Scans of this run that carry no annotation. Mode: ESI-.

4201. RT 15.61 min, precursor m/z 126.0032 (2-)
66.966 1
81.953 34
82.961 1
108.977 1
126.003 100

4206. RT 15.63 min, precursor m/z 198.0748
59.013 3
116.072 100

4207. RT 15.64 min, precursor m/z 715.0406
59.013 14
141.017 100
223.020 6

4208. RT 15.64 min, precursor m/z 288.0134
79.957 2
124.007 100

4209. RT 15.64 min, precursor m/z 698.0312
59.013 7
124.007 100
141.017 31
206.010 54

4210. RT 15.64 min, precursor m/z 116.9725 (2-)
59.013 100
73.029 13
116.972 11

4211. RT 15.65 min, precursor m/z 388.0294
59.013 80
60.017 19
141.017 100
142.020 67

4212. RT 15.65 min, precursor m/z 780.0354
59.013 8
124.007 100
141.017 50
206.010 81
223.020 2
288.014 2

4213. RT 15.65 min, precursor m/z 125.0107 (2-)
79.957 43
80.956 14
80.961 2
107.984 1
125.011 100

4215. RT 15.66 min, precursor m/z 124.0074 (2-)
64.970 1
79.957 37
80.965 1
106.981 1
124.007 100

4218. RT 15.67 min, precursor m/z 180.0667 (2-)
59.013 2
71.013 3
72.009 27
74.024 7
89.024 2
93.035 23
101.024 2
106.042 4
107.050 2
119.050 51
136.077 3
163.040 84
180.067 100

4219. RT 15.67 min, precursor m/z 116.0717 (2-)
116.072 100

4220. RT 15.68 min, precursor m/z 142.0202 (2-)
59.013 100
60.017 100

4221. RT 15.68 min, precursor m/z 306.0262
59.013 100
60.017 30
141.017 43
142.020 39

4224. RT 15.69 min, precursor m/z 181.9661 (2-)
59.013 7
60.017 3
71.013 6
72.017 5
73.029 2
74.032 2
79.957 3
89.024 4
90.028 3
101.024 3
102.028 7
124.007 100

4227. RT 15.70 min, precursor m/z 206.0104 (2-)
79.957 4
124.007 100

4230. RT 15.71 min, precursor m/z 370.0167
124.007 100
206.011 3

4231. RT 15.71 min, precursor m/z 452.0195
59.013 3
124.007 100
141.017 5
206.011 10

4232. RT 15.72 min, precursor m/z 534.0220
59.013 5
124.007 100
141.017 10
206.011 20

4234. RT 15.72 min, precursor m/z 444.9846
59.013 7
116.072 2
116.973 100
141.017 14

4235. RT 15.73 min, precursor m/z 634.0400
59.013 23
60.017 3
141.017 100
142.020 32
223.020 3

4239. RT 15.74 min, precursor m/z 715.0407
59.013 14
141.017 100
223.020 6

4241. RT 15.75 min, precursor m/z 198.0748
59.013 3
116.072 100

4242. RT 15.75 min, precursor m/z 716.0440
59.013 16
60.017 2
141.017 100
142.020 28
223.020 5
224.023 2

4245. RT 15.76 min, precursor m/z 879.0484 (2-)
141.017 100
223.020 12
305.023 4

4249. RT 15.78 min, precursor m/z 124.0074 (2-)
64.970 1
79.957 36
91.633 1
106.981 1
124.007 100

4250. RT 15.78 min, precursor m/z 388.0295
59.013 76
60.017 20
141.017 100
142.020 65

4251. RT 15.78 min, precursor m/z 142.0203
59.013 100
60.017 99

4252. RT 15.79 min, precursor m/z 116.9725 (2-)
59.013 100
73.029 10
113.233 2
116.973 12

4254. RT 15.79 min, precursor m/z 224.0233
59.013 100
60.017 50
141.017 12
142.020 24

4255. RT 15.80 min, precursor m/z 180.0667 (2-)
72.009 26
74.024 7
93.035 21
106.042 5
107.050 2
119.050 52
136.077 4
162.056 2
163.040 85
180.067 100

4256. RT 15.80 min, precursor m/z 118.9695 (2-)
59.013 100
71.013 3
76.970 20
94.980 2
118.970 12

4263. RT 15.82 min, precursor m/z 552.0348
59.013 28
60.017 5
141.017 100
142.020 40

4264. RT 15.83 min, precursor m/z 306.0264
59.013 100
60.017 32
141.017 40
142.020 39

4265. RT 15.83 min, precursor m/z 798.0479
59.013 14
141.017 100
142.020 24
223.020 7
224.024 3

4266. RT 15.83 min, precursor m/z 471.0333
59.013 56
60.017 6
61.018 9
141.017 100
142.020 20
143.021 40

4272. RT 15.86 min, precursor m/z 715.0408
59.013 14
141.017 100
223.020 6

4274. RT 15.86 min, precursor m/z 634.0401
59.013 21
60.017 3
141.017 100
142.020 31
223.020 3

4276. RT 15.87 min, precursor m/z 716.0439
59.013 16
141.017 100
142.020 29
223.020 5
224.024 3

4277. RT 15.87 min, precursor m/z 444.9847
59.013 6
116.973 100
141.017 13

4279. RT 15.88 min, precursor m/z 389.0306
59.013 83
60.017 8
61.018 17
141.017 100
142.020 21
143.021 54

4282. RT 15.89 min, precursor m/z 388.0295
59.013 84
60.017 20
141.017 100
142.020 66

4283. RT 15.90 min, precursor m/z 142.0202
59.013 100
60.017 99

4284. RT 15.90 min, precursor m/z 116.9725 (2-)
59.013 100
73.029 9
91.633 24
116.973 11

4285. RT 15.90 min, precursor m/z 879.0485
141.017 100
223.020 12
305.023 4

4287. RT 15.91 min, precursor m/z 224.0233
59.013 100
60.017 47
141.017 11
142.020 22

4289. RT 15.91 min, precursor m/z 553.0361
59.013 29
60.017 2
61.018 4
141.017 100
142.020 19
143.021 29

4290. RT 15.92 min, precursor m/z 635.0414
59.013 24
61.018 3
141.017 100
142.020 17
143.021 25
223.020 3

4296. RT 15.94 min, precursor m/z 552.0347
59.013 27
60.017 4
141.017 100
142.020 38

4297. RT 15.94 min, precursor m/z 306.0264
59.013 100
60.017 31
141.017 38
142.020 38

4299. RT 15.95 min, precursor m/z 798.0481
59.013 14
141.017 100
142.020 23
223.020 7
224.024 3

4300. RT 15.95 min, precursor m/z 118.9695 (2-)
59.013 100
71.013 3
76.970 26
91.632 2
105.499 2
118.970 9

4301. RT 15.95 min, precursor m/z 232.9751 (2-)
59.013 100
188.986 7

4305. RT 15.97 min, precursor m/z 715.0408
59.013 14
141.017 100
223.020 6

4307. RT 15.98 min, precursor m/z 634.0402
59.013 23
60.017 3
141.017 100
142.020 32
223.020 3

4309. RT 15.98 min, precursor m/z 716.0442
59.013 16
141.017 100
142.020 29
223.020 5
224.023 3

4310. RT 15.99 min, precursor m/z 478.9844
59.013 93
141.017 33
188.986 24
232.975 100

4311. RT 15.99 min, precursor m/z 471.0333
59.013 51
60.017 5
61.018 9
141.017 100
142.020 20
143.021 39

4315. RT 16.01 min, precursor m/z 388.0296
59.013 77
60.017 19
141.017 100
142.020 64

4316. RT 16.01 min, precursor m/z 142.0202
59.013 100
60.017 99

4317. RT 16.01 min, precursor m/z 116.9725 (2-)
59.013 100
73.029 8
78.770 2
91.633 22
116.973 6

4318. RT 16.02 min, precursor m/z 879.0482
141.017 100
223.020 12
305.023 4

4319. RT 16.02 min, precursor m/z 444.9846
59.013 7
116.973 100
141.017 14

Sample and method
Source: Mus musculus
Mass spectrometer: Thermo Exactive Plus Orbitrap
Sample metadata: material: bone marrow-derived macrophages; treatment: cystine starvation plus LPS; method: HILIC, negative mode; time: 9 h; genotype: wild type; chromatography: HILIC; XBridge BEH Amide (150 x 2.1mm, 2.5um)
Study: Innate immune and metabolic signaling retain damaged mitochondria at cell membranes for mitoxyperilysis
